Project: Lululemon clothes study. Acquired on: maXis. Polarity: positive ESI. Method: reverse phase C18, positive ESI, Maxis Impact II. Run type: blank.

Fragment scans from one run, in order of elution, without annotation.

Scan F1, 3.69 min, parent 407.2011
mz,intensity
95.0480,9
137.0658,10
153.0862,8
164.0483,8
167.0690,8
181.0815,7
192.8988,7
197.0783,8
203.0639,13
208.0806,7
221.0752,9
230.1321,10
232.1000,8
251.1237,25
252.1254,15
265.1436,8
289.1814,11
293.1095,9
331.1824,8
390.7103,9
405.2242,18
407.2049,100

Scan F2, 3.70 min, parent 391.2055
mz,intensity
99.0500,14
109.0600,16
163.0296,14
165.0907,18
176.0705,16
227.1263,56
232.0969,16
235.0970,16
245.1346,40
265.0852,20
277.1370,19
280.0634,14
326.2288,14
331.1933,14
333.1764,21
345.1269,21
373.1879,22
375.2121,18
384.1603,15
389.1946,33
389.2486,16
391.2064,100

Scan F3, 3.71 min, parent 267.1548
mz,intensity
101.0559,9
119.0928,13
121.1094,15
123.0820,14
129.0575,10
150.0901,12
155.1035,10
191.1079,20
193.0482,10
207.0908,11
209.1198,14
220.9983,12
221.1375,12
223.0428,16
235.0859,12
250.1407,13
251.1339,12
251.2096,10
253.1894,15
258.2688,15
265.1080,10
267.1569,100

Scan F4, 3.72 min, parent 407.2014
mz,intensity
107.0459,12
155.1123,13
168.0748,14
171.1013,18
181.0333,13
189.1090,12
213.1092,14
215.1082,13
223.1322,12
226.1317,12
233.1114,12
249.1590,12
250.1439,15
251.1202,30
309.2060,15
314.0715,15
353.0968,12
361.2037,15
378.0567,12
405.1887,35
405.2266,20
407.2020,100

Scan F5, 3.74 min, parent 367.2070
mz,intensity
80.0240,13
99.0459,13
113.1195,13
123.0402,14
135.0813,15
177.0261,13
177.1295,13
181.0542,28
192.1062,21
195.0988,100
196.1028,22
198.0808,14
226.1128,23
249.1594,13
267.1276,17
283.0446,13
289.1122,13
331.1541,12
351.2129,15
365.1453,25
365.1938,35
367.2092,34

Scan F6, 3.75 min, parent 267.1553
mz,intensity
109.0956,12
111.0785,19
116.0742,11
127.0610,14
161.0627,15
162.0550,18
167.1083,18
181.0846,15
195.0292,17
227.1064,13
227.1604,12
232.1308,12
233.1532,12
236.1868,12
246.0977,12
247.0734,18
248.1106,12
249.1091,11
249.1513,17
251.1027,12
261.0644,15
267.1582,100

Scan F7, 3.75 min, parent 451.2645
mz,intensity
170.1183,15
218.0834,16
234.1224,16
237.1120,18
237.1457,18
245.1305,33
248.0981,15
279.1171,17
281.1360,16
337.1627,20
357.1734,15
363.2093,28
368.1638,18
389.1675,17
413.2210,23
418.2588,16
431.2234,23
433.2616,22
435.2735,16
449.2127,25
449.2510,55
451.2650,100

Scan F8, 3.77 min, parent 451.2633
mz,intensity
127.0756,8
151.0212,9
151.0800,11
163.0375,8
204.0843,9
205.1611,8
221.1151,9
236.0979,9
245.1355,10
251.1327,8
253.1041,8
253.1453,8
273.0714,8
287.1602,8
299.0380,8
333.1630,13
335.1821,11
431.2367,11
433.2565,23
435.2330,8
449.2490,26
451.2645,100

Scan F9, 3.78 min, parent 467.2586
mz,intensity
145.1088,15
165.0602,16
227.1302,14
228.1338,15
230.0357,17
237.1487,17
251.1248,14
267.1160,15
271.1016,14
298.2258,15
317.1711,14
321.0987,17
350.1698,15
366.1754,19
393.6806,17
434.2726,17
437.1491,14
438.1115,15
447.2476,20
451.2320,16
465.2446,62
467.2599,100

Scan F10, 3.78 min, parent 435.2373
mz,intensity
109.0643,23
145.0704,23
166.0493,19
181.0496,24
200.9809,28
208.1326,22
211.1169,26
212.0873,19
218.1303,21
222.0626,26
236.0826,19
245.1520,24
279.1081,21
304.1565,20
335.1924,21
339.1526,20
380.0811,25
401.1618,26
416.7042,22
417.2687,21
433.1930,20
435.2347,100

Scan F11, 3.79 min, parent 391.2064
mz,intensity
130.0709,11
151.0775,12
161.0955,15
233.0752,12
247.0951,12
251.1206,15
263.1049,13
266.0917,13
270.1416,12
271.1245,23
273.0988,12
293.1303,19
302.2146,11
318.2076,12
333.1718,17
355.1099,11
371.1822,16
374.0639,12
374.1948,11
375.2318,12
389.1941,20
391.2084,100

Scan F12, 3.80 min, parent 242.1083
mz,intensity
95.0870,50
97.0663,62
99.0362,90
109.0747,65
114.0618,75
123.0745,35
141.0616,62
143.1007,73
169.0497,58
171.0962,60
179.0748,43
189.0790,70
191.1411,62
197.1065,62
207.1397,60
209.0760,90
212.1627,93
229.0340,58
233.0691,62
235.0892,100
242.1082,65

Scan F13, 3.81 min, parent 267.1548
mz,intensity
95.0928,14
123.0815,13
153.0223,13
156.0276,15
167.0644,14
175.1128,13
179.1067,12
187.0825,15
205.1268,14
207.0938,13
207.1769,15
231.0486,13
231.1364,15
237.0842,16
249.0869,13
249.1089,13
249.1483,12
250.1573,12
251.1372,13
251.1877,15
259.1242,14
267.1581,100

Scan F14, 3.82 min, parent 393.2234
mz,intensity
98.0675,12
105.0648,11
189.0927,13
199.0881,12
202.0721,17
213.1078,11
225.1088,14
229.1364,11
243.0578,12
291.1594,13
298.1122,11
309.0486,12
313.1442,12
325.0755,11
340.2904,17
350.0132,12
359.2220,17
361.1245,11
375.2442,11
391.1772,30
391.2121,40
393.2255,100

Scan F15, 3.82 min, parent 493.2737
mz,intensity
99.0223,23
111.0784,22
153.0987,45
173.0554,23
183.1033,26
205.0783,23
209.0443,26
209.1192,44
233.0812,24
239.1592,26
242.0405,26
297.1487,28
309.1516,30
317.1284,23
325.1365,38
356.2177,28
367.1744,23
389.2359,24
472.4215,27
473.2399,33
491.2678,52
493.2767,100

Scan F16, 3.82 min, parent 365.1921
mz,intensity
113.0558,37
119.0820,29
121.0635,26
127.0833,29
165.0448,29
167.0901,27
205.1259,28
210.0706,33
224.1179,28
225.1058,31
225.1417,32
233.1511,28
249.1026,31
250.1220,33
281.0844,34
283.0946,36
328.2212,31
341.1248,30
348.1379,27
363.1788,28
363.2152,28
365.1914,100

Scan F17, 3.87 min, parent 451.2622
mz,intensity
123.0789,12
125.0944,12
143.1054,12
153.0577,11
171.1040,13
227.1315,14
231.1256,17
242.1148,13
245.1330,15
247.1389,12
251.1630,30
269.1409,12
275.1000,13
299.0551,12
335.1801,18
394.2153,12
398.2693,12
415.2174,16
431.2268,15
432.2307,14
449.2527,50
451.2653,100

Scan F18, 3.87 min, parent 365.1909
mz,intensity
113.0516,25
153.0223,25
159.1098,25
165.1292,29
187.0934,26
193.0594,31
209.1106,27
223.1322,33
240.0894,26
242.1675,28
249.1486,30
264.1169,30
280.1203,29
286.1182,38
288.1362,27
321.1664,25
342.9516,25
345.2197,27
358.1523,36
363.1249,25
363.1740,29
365.1927,100

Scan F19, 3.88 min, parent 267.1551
mz,intensity
95.0499,12
100.0434,14
125.0997,17
129.0687,12
131.0924,15
169.1168,13
171.1402,20
174.1021,13
191.0363,12
207.1107,14
219.0132,12
225.0547,14
229.1030,14
229.1542,13
233.1448,15
235.2293,14
245.1328,12
246.1096,18
249.1305,21
249.1500,22
263.0593,12
267.1570,100

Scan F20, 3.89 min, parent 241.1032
mz,intensity
111.0446,10
111.0782,12
123.0787,12
153.0862,17
163.0194,15
165.1648,19
167.1079,15
171.0981,13
178.1217,10
189.1664,11
195.0921,16
195.1400,18
196.0982,18
197.1034,17
207.1394,14
214.1161,12
216.1052,18
222.1454,13
233.1508,12
234.1584,12
239.0935,22
241.1033,100

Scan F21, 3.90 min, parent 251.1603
mz,intensity
83.0483,4
94.0411,3
97.0995,4
109.1016,4
127.1146,4
139.0064,3
149.1351,4
163.0779,4
169.1211,3
183.0619,6
186.9488,3
189.1242,4
215.0613,5
219.0562,5
233.1052,5
234.9575,5
235.0033,3
235.1361,7
241.0775,4
241.0992,4
247.8560,3
251.1611,100

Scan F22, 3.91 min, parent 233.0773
mz,intensity
113.0578,11
139.0722,12
165.0957,9
174.0863,12
177.0363,9
185.1289,10
199.1890,4
201.0399,8
204.9411,6
212.0666,10
215.1285,7
217.0929,10
217.1457,12
224.1146,14
233.0780,100

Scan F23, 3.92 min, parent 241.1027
mz,intensity
95.0519,18
97.0669,17
99.0499,20
123.0787,17
147.9846,20
151.0675,14
157.0140,18
161.0649,25
168.0566,17
178.0632,26
181.1163,20
187.1504,15
199.0597,25
204.1892,25
205.1550,13
207.0219,14
215.0584,23
223.0396,14
225.1473,13
233.0869,24
235.0704,14
241.1045,100

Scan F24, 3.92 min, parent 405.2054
mz,intensity
101.0618,59
103.0556,76
123.0765,94
125.0624,65
125.0919,100
150.0631,57
174.0836,85
183.0861,61
197.0782,57
204.0725,59
217.1387,57
227.1251,83
235.1407,57
241.1068,63
251.1570,61
291.1170,78
307.1466,72
321.1517,70
364.1806,59
385.2113,74
387.2093,91
403.2202,69

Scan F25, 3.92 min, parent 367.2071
mz,intensity
111.0845,19
123.0765,28
129.0891,18
168.0730,15
173.0840,17
183.1020,15
207.1594,16
223.1051,18
223.1259,18
249.1022,16
257.0635,15
259.0854,17
276.1676,18
307.2025,17
313.1297,15
323.0853,15
347.1497,16
349.1992,17
349.2344,15
365.1972,47
365.2283,23
367.2070,100

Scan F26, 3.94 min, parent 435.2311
mz,intensity
125.0797,15
151.0872,19
169.0910,13
175.1496,16
179.0693,13
180.0673,15
183.0943,13
221.1167,14
225.0818,13
227.1480,13
233.0768,14
235.0993,24
266.0460,13
275.1511,45
293.1130,13
298.2014,13
346.0748,15
379.0603,14
419.2454,19
433.2166,15
433.2484,33
435.2356,100

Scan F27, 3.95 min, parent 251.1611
mz,intensity
102.8961,22
105.0710,15
109.0997,17
125.0976,20
133.0724,17
133.1068,24
135.0855,20
169.1093,15
169.1274,19
169.9883,15
175.0417,15
175.0759,19
186.0870,21
187.1207,19
191.1026,15
208.0665,15
228.0994,28
229.0190,17
237.0903,20
244.1364,20
245.0677,17
251.1607,100

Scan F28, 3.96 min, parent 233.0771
mz,intensity
95.0481,13
99.0422,13
113.0601,13
151.0751,24
191.1026,13
193.1065,17
196.8522,3
199.0320,9
215.1259,12
216.8439,10
217.0258,5
231.0941,13
233.0801,100

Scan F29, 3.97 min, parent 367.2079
mz,intensity
101.0560,14
105.0730,24
123.0414,13
125.0620,14
125.0976,15
153.1234,14
157.0991,14
171.1197,16
175.1524,16
181.0844,19
183.1107,14
193.0954,15
221.1495,14
245.1113,13
264.1332,13
285.2095,13
349.2001,13
349.3057,18
355.1624,14
365.1947,34
365.2373,20
367.2112,100

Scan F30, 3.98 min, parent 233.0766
mz,intensity
131.0038,5
143.1055,15
159.0723,9
163.1113,9
178.9896,10
197.1150,9
201.0742,12
205.0670,8
211.0648,11
213.9039,15
215.0588,10
217.0836,14
223.0936,7
225.1119,12
229.0492,8
233.0778,100

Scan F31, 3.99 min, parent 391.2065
mz,intensity
95.0521,11
99.0383,10
125.0952,11
127.0812,13
161.0956,11
165.0884,9
167.1185,10
170.1182,11
180.0783,14
187.0445,14
187.1099,18
207.0510,9
217.1367,13
223.0580,11
232.1155,10
309.1434,11
315.2271,11
359.1482,9
359.2265,10
384.1531,15
389.1913,22
391.2087,100

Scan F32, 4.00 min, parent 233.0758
mz,intensity
105.0321,20
109.0975,13
141.0567,18
160.0455,12
175.0336,14
184.0846,22
191.0831,19
207.0392,6
209.0701,12
211.0645,11
222.1069,17
230.0566,11
233.0765,100

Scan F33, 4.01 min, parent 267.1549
mz,intensity
103.0314,13
105.0341,15
133.1021,14
165.0702,13
187.0007,14
189.1203,20
193.0454,12
195.0984,12
197.0923,17
198.0385,16
199.7883,19
205.1196,13
206.0918,14
207.0937,17
231.1410,13
238.0601,13
249.1481,28
250.1533,17
251.2065,16
259.1369,19
265.1404,19
267.1549,100

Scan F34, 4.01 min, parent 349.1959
mz,intensity
126.0974,14
137.0599,15
149.0949,13
151.0186,15
183.0970,12
193.1201,28
195.0372,14
201.0428,14
207.1051,13
209.1190,14
243.1073,12
247.0824,16
249.1276,13
251.1559,14
269.2028,12
273.0985,13
277.1350,18
305.1383,15
315.1972,13
316.0864,17
333.2066,17
349.1971,100

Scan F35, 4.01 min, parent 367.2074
mz,intensity
105.0321,21
125.0574,20
127.0743,26
131.0013,21
139.1193,21
149.0963,24
151.0774,25
169.0470,24
186.0759,32
215.1870,30
230.0415,23
243.9930,28
261.1637,22
267.1222,24
283.0609,21
291.8596,21
294.1367,25
308.1424,23
341.2092,21
361.1772,24
365.1941,27
367.2073,100

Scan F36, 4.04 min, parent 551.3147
mz,intensity
183.1077,20
192.1113,18
209.1149,18
211.0934,19
223.0999,19
261.1100,31
262.1100,27
311.1598,18
330.1286,19
339.1205,23
349.1638,18
351.2098,22
379.1765,22
383.2304,20
433.6994,18
434.2470,19
451.2549,21
531.2593,19
543.6761,18
549.2206,19
549.2931,77
551.3198,100

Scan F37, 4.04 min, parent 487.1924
mz,intensity
90.0557,14
107.0478,21
123.0810,22
137.0692,14
147.0834,22
177.0553,38
178.0600,15
203.0790,14
219.1150,19
233.1174,13
237.0716,14
248.1101,29
249.1428,17
251.1670,18
261.1104,69
281.1609,16
289.0967,14
325.1446,100
326.1529,20
374.1982,14
472.1051,15
485.2488,22

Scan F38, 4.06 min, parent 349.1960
mz,intensity
99.0443,5
121.0987,3
123.1166,5
145.1017,4
153.0948,4
159.1176,4
173.1002,4
205.0871,4
211.0574,4
212.1339,4
213.1474,4
221.0372,4
222.1667,4
224.1778,3
235.0833,4
251.1234,5
252.0535,4
252.0946,3
263.1052,3
333.2049,4
347.1758,5
349.1981,100

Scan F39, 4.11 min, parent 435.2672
mz,intensity
96.0917,7
143.1078,11
155.0838,7
171.1008,18
189.1129,10
209.0617,7
213.1093,25
215.1201,9
227.1296,26
245.1443,11
249.1801,7
317.1357,8
319.1535,18
335.1768,8
377.2289,9
377.2908,7
396.2650,8
401.2160,26
402.2210,10
419.2400,7
433.2563,11
435.2712,100

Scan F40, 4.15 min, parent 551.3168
mz,intensity
135.9665,18
161.0475,24
207.0624,17
213.1123,17
219.1374,17
221.1111,18
233.1208,18
241.1832,17
259.0891,22
263.0985,17
264.1138,16
266.1502,16
283.1517,17
317.1643,16
337.0800,16
337.2007,26
349.1557,27
365.1587,22
367.1670,17
533.1138,19
549.3038,59
551.3216,100

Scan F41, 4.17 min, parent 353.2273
mz,intensity
104.0405,5
121.1006,5
123.0766,8
162.0851,5
167.1028,5
173.1601,5
175.0046,5
185.1209,5
197.0755,5
199.0908,6
223.1290,5
253.1735,5
275.9064,5
293.0993,5
293.2084,7
308.1178,5
337.2259,5
338.1664,7
350.8479,5
351.1639,5
351.2146,10
353.2305,100

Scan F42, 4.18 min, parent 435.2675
mz,intensity
123.0422,10
167.0333,10
195.0956,10
209.0787,11
215.1373,12
244.1174,10
257.1786,10
276.0850,11
293.1382,18
299.2003,10
335.1956,12
357.7300,10
377.2267,14
383.9925,13
411.1327,11
416.2484,10
417.1916,11
417.2574,13
419.2442,13
433.2184,15
433.2547,28
435.2718,100

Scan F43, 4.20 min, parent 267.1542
mz,intensity
85.0640,15
97.0662,10
125.0953,8
149.0996,12
151.0773,9
155.1109,11
166.1286,8
169.1065,15
179.1012,15
181.0065,8
183.0970,10
193.1339,15
215.1198,8
248.1446,11
248.1980,11
249.1841,18
251.1275,10
251.1547,9
253.2242,11
255.1037,11
257.0956,16
267.1572,100

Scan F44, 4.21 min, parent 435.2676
mz,intensity
213.0392,10
223.1317,11
233.0716,12
246.1470,10
247.1071,12
263.0882,10
265.1045,10
271.2420,10
274.0487,10
275.1722,10
293.1331,18
331.1857,13
333.0912,10
348.1670,11
361.6841,12
377.2278,22
381.2108,13
411.1121,11
417.2521,24
433.2221,18
433.2564,29
435.2682,100

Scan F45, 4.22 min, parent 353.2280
mz,intensity
93.0702,20
95.0557,20
97.0621,24
101.0598,24
123.0411,23
139.0698,21
145.0821,26
151.1139,26
177.1237,32
184.1006,29
196.0702,27
196.1287,20
197.1186,25
221.0809,26
222.1987,30
235.1344,28
245.1139,25
247.0508,24
251.1083,24
321.1765,23
351.2149,100
353.2292,95

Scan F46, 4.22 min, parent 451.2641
mz,intensity
109.0557,14
116.9875,14
153.0910,17
167.0666,15
183.1211,14
207.0989,14
211.0932,17
211.1540,14
213.1060,15
267.1642,15
286.1244,15
292.1315,17
293.1092,14
330.1609,14
331.1930,14
338.1934,14
357.1347,18
393.2135,14
433.2526,21
435.2349,17
449.2540,44
451.2675,100

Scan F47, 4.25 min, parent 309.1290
mz,intensity
79.0540,10
91.0543,11
95.0459,10
99.0445,17
121.0700,10
136.1217,15
162.1356,10
166.0770,13
178.0923,11
189.1223,10
194.1202,10
201.0905,10
211.1683,10
216.0552,11
223.1286,9
255.0651,10
266.1819,10
271.0811,10
293.1822,10
307.1521,17
307.1822,16
309.1304,100

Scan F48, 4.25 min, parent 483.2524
mz,intensity
111.0823,25
138.0640,27
139.0979,24
143.1098,25
191.0415,26
205.0835,23
211.0791,30
211.9649,24
215.1428,30
233.1201,25
241.1268,25
252.1222,23
269.1141,25
346.7116,24
352.7075,41
355.0864,25
411.2128,25
419.1905,24
435.9162,29
481.2368,65
481.2729,48
483.2541,100

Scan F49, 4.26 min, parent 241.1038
mz,intensity
101.0520,26
105.0383,20
130.9991,20
143.0530,21
153.0716,20
163.0771,21
164.0790,42
165.0601,21
167.1132,19
171.1039,22
183.1375,20
199.0656,20
199.1162,20
201.0571,20
219.0576,19
220.0745,30
221.1050,23
222.1634,23
223.1172,26
223.1429,20
231.1255,36
241.1052,100

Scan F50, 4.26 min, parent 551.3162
mz,intensity
141.0870,12
155.0763,14
184.0496,14
184.0723,62
216.1376,12
235.1344,12
309.1692,14
314.1599,11
325.1599,11
335.1848,18
336.1956,13
337.1968,12
338.0970,14
343.1802,11
349.1939,11
351.1816,11
351.2175,20
373.0898,11
375.2102,11
391.2107,16
549.3047,54
551.3143,100

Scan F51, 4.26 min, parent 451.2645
mz,intensity
141.0166,14
147.1163,15
149.0915,13
171.1170,13
183.1025,16
227.1256,33
233.0740,17
235.0555,14
245.0644,14
245.1432,33
259.1691,13
260.0611,13
261.1123,14
293.1779,13
295.1418,14
333.1638,31
335.2031,14
347.1724,14
391.2116,18
393.2181,13
449.2514,93
451.2673,100

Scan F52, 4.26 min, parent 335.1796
mz,intensity
149.0332,16
166.0851,12
167.0699,17
168.0774,14
193.0732,14
195.1041,17
200.1122,15
201.0886,14
225.0938,13
227.0401,12
227.0911,16
227.1241,14
229.0640,12
237.0780,19
272.0827,16
296.1691,15
299.1755,15
324.1318,14
327.0676,14
333.1653,20
333.2080,15
335.1817,100

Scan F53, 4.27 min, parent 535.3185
mz,intensity
167.1107,16
225.1455,15
227.1061,14
231.1485,15
240.0770,14
249.1531,14
267.1028,16
313.2005,15
320.1607,16
391.1752,17
396.0864,18
471.1864,19
471.2166,18
481.1530,15
489.3123,19
515.2930,18
517.3179,14
520.7072,18
524.2304,16
533.2723,36
533.3067,23
535.3226,100

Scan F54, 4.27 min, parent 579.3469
mz,intensity
99.0342,18
147.1187,19
181.1245,19
184.0793,21
217.1137,18
233.1754,19
249.1402,28
319.1827,19
323.1859,19
353.1871,19
363.1671,27
364.1849,18
392.2315,18
400.2350,24
414.6981,20
429.1703,19
435.2439,18
463.2644,34
469.2367,19
542.3308,27
577.3365,100
579.3461,98

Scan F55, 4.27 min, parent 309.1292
mz,intensity
97.0662,8
141.0568,10
149.0623,8
167.1081,9
175.1048,8
177.0881,10
184.1036,7
193.1202,8
195.0568,8
211.1370,8
223.1381,7
244.0989,8
273.1513,7
277.0589,9
289.1443,9
290.1429,7
291.1219,8
291.1593,14
293.1808,10
298.1503,10
307.1487,8
309.1302,100

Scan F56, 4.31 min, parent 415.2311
mz,intensity
97.0643,25
97.0987,23
125.0977,33
137.0647,27
150.0244,23
181.1311,26
227.1270,41
231.1002,31
235.0954,31
254.1000,24
263.0792,34
271.0970,29
282.2175,23
292.1289,24
297.1229,24
318.1544,30
362.2306,33
367.1493,23
387.1762,29
395.2509,31
413.2107,27
415.2271,100

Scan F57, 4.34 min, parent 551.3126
mz,intensity
123.0437,30
180.0730,29
184.0641,21
227.1274,27
249.0956,26
249.1416,20
251.1311,44
267.1519,27
295.1566,22
307.1613,20
307.1893,25
333.1646,21
393.2256,28
407.2340,20
487.3546,20
489.2336,23
533.2198,20
533.3149,26
548.2833,25
549.2630,31
549.3083,81
551.3130,100

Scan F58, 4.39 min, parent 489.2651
mz,intensity
113.0939,44
163.1187,32
181.1217,37
215.1446,35
223.1303,33
227.1266,100
245.1283,50
264.0293,34
273.0558,39
283.0642,36
289.1273,31
301.0383,35
301.1682,37
307.1014,31
335.1806,42
341.0473,36
433.2185,41
444.1759,36
469.2580,33
471.1865,31
471.2544,58
487.2247,68

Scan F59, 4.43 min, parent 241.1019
mz,intensity
100.0495,14
119.0430,18
125.0665,24
151.0775,20
180.1504,19
181.1246,15
186.0571,24
193.0511,14
197.1121,11
200.0926,15
218.1067,19
223.0579,12
225.1537,14
227.1632,14
239.2694,11
241.1020,100

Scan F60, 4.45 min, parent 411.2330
mz,intensity
83.0466,21
127.0675,18
129.0992,17
145.0990,25
163.1165,18
178.0926,21
203.0668,18
214.1162,19
240.1602,47
292.1353,18
293.1300,22
309.2410,21
310.9102,21
335.2284,18
352.1286,20
365.2610,18
378.0799,18
403.2164,18
408.8866,19
409.2599,42
409.3136,21
411.2351,100

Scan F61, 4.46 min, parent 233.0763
mz,intensity
93.0569,13
97.0995,23
121.0853,22
123.0479,16
137.0342,13
137.1065,21
149.0525,21
149.0914,27
187.0960,14
201.1049,21
209.0614,20
230.1170,14
233.0751,100

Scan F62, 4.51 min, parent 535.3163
mz,intensity
153.0960,13
225.1085,13
263.1649,14
265.1017,78
269.7289,16
281.1908,14
287.2002,12
291.1554,38
292.1598,13
293.1639,18
308.1701,12
316.2102,14
349.1633,15
383.1654,16
417.2809,20
435.2766,14
472.2218,12
501.2647,14
519.3271,19
533.3065,54
533.7454,13
535.3213,100

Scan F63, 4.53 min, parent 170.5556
mz,intensity
111.0846,45
124.9884,41
143.0076,48
143.1077,36
149.9144,50
154.0685,27
159.0462,41
161.0130,100
168.0309,52
168.0515,44
